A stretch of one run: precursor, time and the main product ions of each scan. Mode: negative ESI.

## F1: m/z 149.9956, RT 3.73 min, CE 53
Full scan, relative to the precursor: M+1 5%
strong (>30%): 149.996
medium (5-30%): 81.693 106.006 109.365 93.511 103.778 66.427 53.521 59.991 60.559

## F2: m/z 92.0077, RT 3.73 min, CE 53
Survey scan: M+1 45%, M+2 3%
strong (>30%): 58.626 84.987 79.856 79.879 60.489

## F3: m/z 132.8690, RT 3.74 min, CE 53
strong (>30%): 132.869 68.996
medium (5-30%): 112.987 91.989 63.928

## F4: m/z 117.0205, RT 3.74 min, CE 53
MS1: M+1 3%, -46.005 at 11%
strong (>30%): 73.030
medium (5-30%): 117.021 91.990 99.010
weak (<5%): 53.992

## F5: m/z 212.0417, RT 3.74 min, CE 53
strong (>30%): 61.988
weak (<5%): 204.223 190.812 105.625 88.272 128.669 138.630 58.866

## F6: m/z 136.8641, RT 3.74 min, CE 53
strong (>30%): 136.864
medium (5-30%): 120.187 55.897

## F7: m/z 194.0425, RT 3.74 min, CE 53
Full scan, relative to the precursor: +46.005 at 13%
strong (>30%): 61.988
medium (5-30%): 91.990 61.117 98.430 101.124 57.099 54.360

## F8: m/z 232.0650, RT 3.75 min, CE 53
strong (>30%): 79.958 80.966 91.993
medium (5-30%): 63.951 91.988 141.947 75.965 51.943 79.064

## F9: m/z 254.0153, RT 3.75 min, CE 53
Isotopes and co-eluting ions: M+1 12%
strong (>30%): 61.988
medium (5-30%): 91.991 205.123 170.196 79.890 96.033 85.053

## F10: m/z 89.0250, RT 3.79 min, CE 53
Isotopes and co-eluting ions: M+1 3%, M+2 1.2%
strong (>30%): 89.025
weak (<5%): 71.014 87.009 61.726 72.383 71.559

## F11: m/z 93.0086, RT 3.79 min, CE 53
strong (>30%): 93.010 65.015 65.998
medium (5-30%): 64.007

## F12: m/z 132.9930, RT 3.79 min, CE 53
strong (>30%): 68.996
medium (5-30%): 112.987 91.989 78.032 90.967 59.025

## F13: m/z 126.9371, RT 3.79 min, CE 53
strong (>30%): 82.947 91.990
medium (5-30%): 98.957 105.908

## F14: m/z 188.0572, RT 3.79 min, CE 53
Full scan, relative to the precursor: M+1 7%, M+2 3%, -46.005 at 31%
strong (>30%): 102.058 55.601 67.678 59.359 62.595 60.363

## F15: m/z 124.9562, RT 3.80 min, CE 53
strong (>30%): 96.961
medium (5-30%): 79.958 89.340 72.038 50.352 50.836
weak (<5%): 72.286

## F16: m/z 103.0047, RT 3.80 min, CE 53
strong (>30%): 59.014
medium (5-30%): 61.988 91.993 61.425 53.119 51.587 50.311

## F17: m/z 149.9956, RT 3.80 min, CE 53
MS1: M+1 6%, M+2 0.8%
strong (>30%): 91.994 91.989 63.317 52.750 61.611 128.512 50.125

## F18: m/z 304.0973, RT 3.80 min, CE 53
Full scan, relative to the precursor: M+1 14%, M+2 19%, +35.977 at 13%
strong (>30%): 91.992 82.288 94.284 62.744 78.100 70.609
medium (5-30%): 62.956 54.474

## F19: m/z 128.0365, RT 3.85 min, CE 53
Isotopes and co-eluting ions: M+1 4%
strong (>30%): 128.037 91.990 86.068 89.930

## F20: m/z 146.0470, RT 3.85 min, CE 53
strong (>30%): 91.989 74.025
medium (5-30%): 127.879 86.105 60.073

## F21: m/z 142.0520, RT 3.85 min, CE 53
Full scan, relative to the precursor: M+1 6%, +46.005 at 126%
strong (>30%): 99.927 100.042 81.807 87.471 57.698

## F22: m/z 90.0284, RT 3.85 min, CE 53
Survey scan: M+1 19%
strong (>30%): 90.029 85.366 87.038 84.697 80.680 65.303 53.730 83.282 50.692 80.101

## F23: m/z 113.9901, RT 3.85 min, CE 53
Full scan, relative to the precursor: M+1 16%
strong (>30%): 91.990 69.999 68.996
medium (5-30%): 59.969 66.002 74.989 63.033

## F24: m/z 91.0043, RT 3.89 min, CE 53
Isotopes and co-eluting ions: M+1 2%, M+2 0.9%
strong (>30%): 74.767

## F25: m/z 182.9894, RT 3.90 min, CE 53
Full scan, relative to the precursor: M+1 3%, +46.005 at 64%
strong (>30%): 68.996
medium (5-30%): 112.987

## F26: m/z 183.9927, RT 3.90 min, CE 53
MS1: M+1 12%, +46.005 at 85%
strong (>30%): 68.996 69.999
medium (5-30%): 113.990 112.987 174.937

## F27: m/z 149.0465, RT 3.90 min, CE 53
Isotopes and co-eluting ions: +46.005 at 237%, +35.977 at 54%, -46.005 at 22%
strong (>30%): 59.014 91.991 121.164 124.238 138.786 51.853 56.214 51.764

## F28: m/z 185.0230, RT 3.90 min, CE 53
strong (>30%): 68.996 91.992 91.987
medium (5-30%): 99.000

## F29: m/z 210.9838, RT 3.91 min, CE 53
strong (>30%): 150.803 108.213 111.075 57.596 110.976 51.189 58.175 80.118

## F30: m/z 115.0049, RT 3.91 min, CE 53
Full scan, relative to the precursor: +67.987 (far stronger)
strong (>30%): 91.990 68.996 110.920 110.912

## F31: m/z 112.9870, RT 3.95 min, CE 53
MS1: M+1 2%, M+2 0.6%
strong (>30%): 68.996

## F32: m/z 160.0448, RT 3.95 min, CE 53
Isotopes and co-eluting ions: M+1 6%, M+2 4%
strong (>30%): 91.991 78.629 121.410 59.962

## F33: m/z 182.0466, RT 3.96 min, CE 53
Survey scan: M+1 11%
strong (>30%): 138.057 108.046 91.993 68.996 108.899

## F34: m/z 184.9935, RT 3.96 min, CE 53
strong (>30%): 68.996
medium (5-30%): 99.163 98.873 156.180 126.791 78.374

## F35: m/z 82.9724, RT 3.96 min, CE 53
strong (>30%): 61.076 50.018 57.018

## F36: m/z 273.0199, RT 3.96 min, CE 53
strong (>30%): 68.996 91.990
medium (5-30%): 89.025 163.834

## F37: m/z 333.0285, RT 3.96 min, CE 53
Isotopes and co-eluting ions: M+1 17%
strong (>30%): 133.031 91.993 195.077 91.987 178.813 161.026 80.986 131.131 193.022

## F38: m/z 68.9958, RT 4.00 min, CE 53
strong (>30%): 65.470 52.318

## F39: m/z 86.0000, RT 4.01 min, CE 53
strong (>30%): 86.000
medium (5-30%): 83.301 69.331 57.610

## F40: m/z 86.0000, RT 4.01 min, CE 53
strong (>30%): 74.695 74.205 68.726 54.609

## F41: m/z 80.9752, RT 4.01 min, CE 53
strong (>30%): 63.749 68.345

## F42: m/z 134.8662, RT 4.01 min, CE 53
strong (>30%): 134.867
medium (5-30%): 92.026 89.025 91.991 66.037

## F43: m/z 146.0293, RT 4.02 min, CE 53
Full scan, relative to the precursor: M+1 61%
strong (>30%): 74.025 131.401 62.281 132.646 115.190 64.036 53.203 50.341 63.150 68.552 60.114

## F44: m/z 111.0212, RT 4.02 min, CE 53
strong (>30%): 94.123 111.022 99.793 60.080 52.253 57.263 53.395

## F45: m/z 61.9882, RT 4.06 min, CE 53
strong (>30%): 61.988

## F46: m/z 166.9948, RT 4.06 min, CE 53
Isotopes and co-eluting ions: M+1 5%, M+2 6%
strong (>30%): 68.996 91.991
medium (5-30%): 85.446 80.811 127.476 71.190 53.519 82.946 51.831 69.780 51.864

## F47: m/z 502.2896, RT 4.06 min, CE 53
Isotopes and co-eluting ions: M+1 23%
strong (>30%): 502.295 81.954
medium (5-30%): 437.052 499.974 229.245 91.990 192.128

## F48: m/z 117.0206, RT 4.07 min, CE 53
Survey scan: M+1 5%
strong (>30%): 91.992 62.920 63.364 51.562

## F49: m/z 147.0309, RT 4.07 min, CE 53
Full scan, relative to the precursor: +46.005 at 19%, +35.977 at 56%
strong (>30%): 91.991 78.710 60.300 53.894 66.731

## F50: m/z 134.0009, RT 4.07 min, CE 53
strong (>30%): 80.895 61.026 112.888 73.232

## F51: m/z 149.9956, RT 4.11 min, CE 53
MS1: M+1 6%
strong (>30%): 149.996 106.006
medium (5-30%): 135.033 124.085

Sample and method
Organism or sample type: Mus musculus
Instrument: Thermo Q Exactive Orbitrap
Sample: treatment: intracerebroventricular leptin; material: duodenum intestinal content; time: 4 h after injection; dose: 3 µg per mouse; chromatography: HILIC; Merck SeQuant ZIC-HILIC (150 x 2.1 mm, 5 µm); treatment group: Leptin
Project: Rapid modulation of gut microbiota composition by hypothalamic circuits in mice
